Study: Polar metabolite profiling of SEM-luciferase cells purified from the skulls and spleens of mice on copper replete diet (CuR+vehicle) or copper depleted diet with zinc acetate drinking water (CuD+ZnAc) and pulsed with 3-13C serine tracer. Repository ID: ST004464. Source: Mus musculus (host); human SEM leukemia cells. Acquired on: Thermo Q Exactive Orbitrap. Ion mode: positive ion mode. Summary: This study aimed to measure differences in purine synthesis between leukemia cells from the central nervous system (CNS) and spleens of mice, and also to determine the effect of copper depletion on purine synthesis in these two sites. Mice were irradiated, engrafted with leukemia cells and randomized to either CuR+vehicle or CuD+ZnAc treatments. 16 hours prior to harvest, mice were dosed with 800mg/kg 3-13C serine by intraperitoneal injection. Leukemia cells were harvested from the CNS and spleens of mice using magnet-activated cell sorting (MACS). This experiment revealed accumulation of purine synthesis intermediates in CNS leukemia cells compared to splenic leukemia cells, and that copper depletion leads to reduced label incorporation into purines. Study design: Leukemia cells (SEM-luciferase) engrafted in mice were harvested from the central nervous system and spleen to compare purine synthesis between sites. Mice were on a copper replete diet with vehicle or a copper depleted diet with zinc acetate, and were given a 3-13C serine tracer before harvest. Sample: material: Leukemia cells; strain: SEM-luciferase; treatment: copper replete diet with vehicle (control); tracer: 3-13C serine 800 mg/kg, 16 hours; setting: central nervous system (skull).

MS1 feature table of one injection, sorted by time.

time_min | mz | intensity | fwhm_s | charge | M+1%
8.94 | 485.100 | 1.0e6 | 9 | - | -
8.94 | 130.097 | 8.8e5 | 11 | - | -
8.94 | 234.151 | 7.5e5 | 17 | - | -
8.94 | 504.732 | 7.2e5 | 15 | - | -
8.94 | 126.266 | 6.6e5 | 17 | - | -
8.94 | 86.060 | 6.0e5 | 18 | - | -
8.94 | 778.099 | 5.8e5 | 9 | - | -
8.94 | 307.067 | 5.6e5 | 18 | - | -
8.94 | 177.109 | 4.8e5 | 9 | - | -
8.94 | 76.570 | 4.5e5 | 11 | - | -
8.94 | 300.190 | 3.4e5 | 9 | - | -
8.94 | 168.157 | 3.2e5 | 30 | - | -
8.94 | 577.057 | 2.9e5 | 14 | - | -
8.96 | 200.102 | 1.4e6 | 16 | - | -
8.96 | 530.019 | 5.6e5 | 14 | - | -
8.96 | 81.044 | 4.1e5 | 15 | - | -
8.96 | 167.048 | 2.6e5 | 13 | - | -
8.97 | 347.001 | 1.2e6 | 10 | - | -
8.97 | 176.109 | 1.1e6 | 18 | - | -
8.97 | 806.094 | 8.8e5 | 13 | - | -
8.97 | 84.043 | 5.6e5 | 19 | - | -
8.97 | 505.341 | 5.5e5 | 14 | - | -
8.97 | 120.044 | 3.2e5 | 13 | - | -
8.99 | 454.093 | 4.9e5 | 21 | - | -
8.99 | 150.067 | 2.7e5 | 14 | - | -
9.01 | 306.046 | 8.4e5 | 11 | - | -
9.01 | 177.032 | 5.0e5 | 11 | - | -
9.01 | 166.026 | 3.3e5 | 33 | - | -
9.01 | 530.074 | 3.2e5 | 11 | - | -
9.03 | 376.007 | 1.4e6 | 15 | - | -
9.03 | 677.050 | 1.1e6 | 9 | - | -
9.03 | 510.035 | 1.1e6 | 15 | - | -
9.03 | 298.024 | 6.1e5 | 11 | - | -
9.03 | 488.328 | 6.0e5 | 24 | - | -
9.03 | 340.972 | 5.4e5 | 13 | - | -
9.03 | 505.350 | 4.5e5 | 9 | - | -
9.03 | 504.739 | 4.1e5 | 14 | - | -
9.03 | 584.110 | 3.3e5 | 5 | - | -
9.03 | 347.056 | 3.2e5 | 15 | - | -
9.03 | 241.125 | 3.2e5 | 14 | - | -
9.03 | 160.180 | 2.5e5 | 14 | - | -
9.05 | 542.991 | 1.4e6 | 14 | - | -
9.05 | 230.061 | 8.4e5 | 32 | - | -
9.05 | 284.043 | 7.2e5 | 16 | - | -
9.05 | 214.226 | 4.2e5 | 19 | - | -
9.05 | 420.309 | 3.4e5 | 26 | - | -
9.05 | 184.052 | 3.2e5 | 29 | - | -
9.05 | 280.093 | 2.9e5 | 25 | - | -
9.05 | 152.047 | 2.7e5 | 31 | - | -
9.05 | 366.997 | 2.4e5 | 8 | - | -
9.05 | 179.063 | 2.2e5 | 13 | - | -
9.05 | 394.115 | 2.1e5 | 8 | - | -
9.07 | 859.044 | 1.6e6 | 10 | 1 | 38
9.07 | 863.041 | 9.4e5 | 10 | - | -
9.07 | 538.044 | 8.7e5 | 14 | - | -
9.07 | 302.052 | 6.3e5 | 15 | - | -
9.07 | 410.352 | 6.1e5 | 25 | - | -
9.07 | 390.968 | 5.3e5 | 14 | - | -
9.07 | 272.992 | 5.0e5 | 22 | - | -
9.07 | 699.031 | 4.6e5 | 8 | - | -
9.07 | 560.045 | 4.0e5 | 14 | - | -
9.07 | 378.971 | 3.8e5 | 11 | - | -
9.07 | 96.044 | 2.9e5 | 23 | - | -
9.07 | 91.713 | 2.9e5 | 42 | - | -
9.07 | 138.091 | 2.0e5 | 6 | - | -
9.09 | 310.101 | 6.8e5 | 16 | - | -
9.09 | 437.067 | 6.2e5 | 19 | - | -
9.09 | 530.988 | 6.1e5 | 9 | - | -
9.09 | 214.046 | 4.5e5 | 11 | - | -
9.09 | 392.965 | 4.4e5 | 11 | - | -
9.09 | 460.177 | 3.6e5 | 33 | - | -
9.09 | 321.079 | 3.4e5 | 16 | - | -
9.09 | 321.040 | 3.3e5 | 14 | - | -
9.09 | 196.060 | 3.1e5 | 26 | - | -
9.09 | 205.084 | 2.8e5 | 21 | - | -
9.09 | 468.360 | 2.4e5 | 5 | - | -
9.11 | 526.992 | 1.4e6 | 8 | - | -
9.11 | 378.050 | 1.2e6 | 14 | - | -
9.11 | 320.060 | 5.9e5 | 7 | - | -
9.11 | 482.168 | 5.9e5 | 13 | - | -
9.11 | 190.046 | 5.3e5 | 11 | - | -
9.11 | 309.117 | 5.2e5 | 16 | - | -
9.11 | 540.040 | 5.2e5 | 13 | - | -
9.11 | 278.077 | 3.2e5 | 26 | - | -
9.11 | 250.992 | 2.9e5 | 11 | - | -
9.11 | 542.039 | 2.5e5 | 9 | - | -
9.11 | 504.031 | 2.5e5 | 6 | - | -
9.11 | 380.970 | 2.0e5 | 7 | - | -
9.13 | 269.092 | 1.3e6 | 283 | - | -
9.13 | 504.989 | 5.0e5 | 6 | - | -
9.13 | 176.139 | 3.2e5 | 27 | - | -
9.13 | 170.117 | 2.8e5 | 24 | - | -
9.13 | 120.101 | 2.6e5 | 17 | - | -
9.13 | 133.079 | 2.6e5 | 14 | - | -
9.15 | 114.091 | 1.5e6 | 33 | - | -
9.15 | 528.989 | 8.6e5 | 10 | - | -
9.15 | 164.073 | 6.4e5 | 10 | - | -
9.15 | 177.086 | 5.7e5 | 52 | - | -
9.15 | 328.111 | 5.7e5 | 15 | - | -
9.15 | 81.044 | 4.0e5 | 37 | - | -
9.15 | 398.060 | 3.1e5 | 8 | - | -
9.15 | 117.073 | 2.9e5 | 25 | - | -
9.15 | 281.130 | 2.9e5 | 10 | - | -
9.15 | 292.104 | 2.8e5 | 9 | - | -
9.15 | 603.051 | 2.8e5 | 6 | - | -
9.15 | 394.961 | 2.7e5 | 6 | - | -
9.15 | 283.165 | 2.5e5 | 10 | - | -
9.15 | 210.078 | 1.8e5 | 11 | - | -
9.17 | 164.055 | 1.0e6 | 13 | - | -
9.17 | 843.101 | 6.8e5 | 8 | - | -
9.17 | 376.974 | 5.9e5 | 10 | - | -
9.17 | 249.057 | 4.5e5 | 18 | - | -
9.17 | 356.070 | 4.4e5 | 19 | - | -
9.17 | 393.083 | 4.3e5 | 9 | - | -
9.17 | 155.010 | 4.3e5 | 17 | - | -
9.17 | 993.154 | 3.6e5 | 5 | - | -
9.17 | 198.036 | 3.5e5 | 15 | - | -
9.17 | 216.982 | 3.2e5 | 11 | - | -
9.17 | 396.373 | 2.9e5 | 13 | - | -
9.17 | 331.039 | 2.9e5 | 10 | - | -
9.17 | 226.068 | 1.9e5 | 14 | - | -
9.18 | 511.064 | 1.5e6 | 13 | - | -
9.18 | 349.999 | 1.1e6 | 13 | - | -
9.18 | 522.102 | 1.0e6 | 13 | 1 | 27
9.18 | 97.028 | 8.0e5 | 7 | - | -
9.18 | 613.126 | 5.8e5 | 19 | - | -
9.18 | 264.032 | 5.3e5 | 13 | - | -
9.18 | 810.569 | 4.0e5 | 40 | - | -
9.18 | 935.109 | 3.6e5 | 9 | - | -
9.18 | 782.009 | 3.2e5 | 8 | - | -
9.18 | 672.147 | 2.4e5 | 7 | - | -
9.18 | 413.371 | 2.2e5 | 13 | - | -
9.20 | 497.027 | 1.3e6 | 10 | - | -
9.20 | 472.067 | 8.6e5 | 11 | - | -
9.20 | 361.035 | 8.4e5 | 13 | - | -
9.20 | 600.015 | 7.5e5 | 13 | - | -
9.20 | 829.074 | 7.4e5 | 10 | 1 | 43
9.20 | 238.088 | 5.6e5 | 11 | - | -
9.20 | 330.032 | 5.0e5 | 10 | - | -
9.20 | 184.089 | 4.2e5 | 33 | - | -
9.20 | 263.047 | 3.9e5 | 17 | - | -
9.20 | 453.029 | 3.6e5 | 8 | - | -
9.20 | 663.419 | 3.4e5 | 32 | - | -
9.20 | 458.054 | 3.3e5 | 9 | - | -
9.20 | 358.081 | 3.0e5 | 22 | - | -
9.20 | 425.022 | 2.8e5 | 10 | - | -
9.20 | 116.143 | 2.3e5 | 41 | - | -
9.20 | 154.049 | 2.2e5 | 17 | - | -
9.22 | 394.331 | 3.0e5 | 45 | - | -
9.22 | 110.034 | 2.6e5 | 8 | - | -
9.24 | 932.070 | 1.3e6 | 10 | 1 | 47
9.24 | 663.071 | 5.5e5 | 7 | 1 | 58
9.24 | 184.056 | 4.8e5 | 14 | - | -
9.24 | 270.094 | 4.0e5 | 32 | - | -
9.24 | 263.041 | 3.8e5 | 19 | - | -
9.24 | 134.081 | 3.0e5 | 11 | - | -
9.24 | 450.031 | 2.1e5 | 11 | - | -
9.24 | 812.584 | 1.9e5 | 17 | - | -
9.24 | 360.044 | 1.8e5 | 13 | - | -
9.26 | 766.067 | 1.4e6 | 10 | 1 | 30
9.26 | 813.118 | 7.1e5 | 10 | - | -
9.26 | 296.053 | 6.9e5 | 15 | - | -
9.26 | 342.053 | 6.6e5 | 11 | - | -
9.26 | 858.075 | 6.1e5 | 10 | - | -
9.26 | 302.075 | 5.5e5 | 17 | - | -
9.26 | 621.998 | 4.0e5 | 6 | - | -
9.26 | 603.098 | 3.7e5 | 11 | - | -
9.26 | 172.152 | 3.3e5 | 21 | - | -
9.26 | 344.212 | 2.5e5 | 14 | - | -
9.26 | 400.283 | 2.3e5 | 19 | - | -
9.26 | 98.096 | 2.3e5 | 21 | - | -
9.26 | 435.194 | 2.2e5 | 6 | - | -
9.26 | 322.030 | 2.1e5 | 8 | - | -
9.28 | 97.028 | 1.6e6 | 13 | - | -
9.28 | 113.107 | 1.5e6 | 319 | - | -
9.28 | 349.057 | 1.0e6 | 16 | - | -
9.28 | 160.060 | 8.7e5 | 30 | - | -
9.28 | 213.014 | 8.2e5 | 13 | - | -
9.28 | 491.003 | 8.0e5 | 14 | 1 | 31
9.28 | 352.305 | 4.9e5 | 40 | - | -
9.28 | 774.022 | 4.7e5 | 10 | - | -
9.28 | 649.045 | 4.5e5 | 9 | - | -
9.28 | 172.071 | 3.6e5 | 16 | - | -
9.28 | 184.095 | 3.5e5 | 24 | - | -
9.28 | 239.134 | 3.1e5 | 17 | - | -
9.28 | 518.223 | 3.0e5 | 24 | - | -
9.28 | 198.148 | 3.0e5 | 18 | - | -
9.28 | 184.046 | 3.0e5 | 16 | - | -
9.28 | 107.008 | 2.9e5 | 11 | - | -
9.28 | 349.001 | 2.7e5 | 11 | - | -
9.28 | 227.180 | 2.7e5 | 21 | - | -
9.28 | 531.102 | 2.6e5 | 13 | - | -
9.28 | 198.075 | 2.5e5 | 14 | - | -
9.28 | 146.026 | 2.4e5 | 11 | - | -
9.28 | 181.060 | 2.4e5 | 16 | - | -
9.28 | 296.086 | 2.1e5 | 13 | - | -
9.28 | 427.773 | 2.0e5 | 8 | - | -
9.30 | 916.116 | 1.5e6 | 11 | 1 | 39
9.30 | 256.088 | 1.2e6 | 26 | - | -
9.30 | 508.076 | 6.2e5 | 13 | - | -
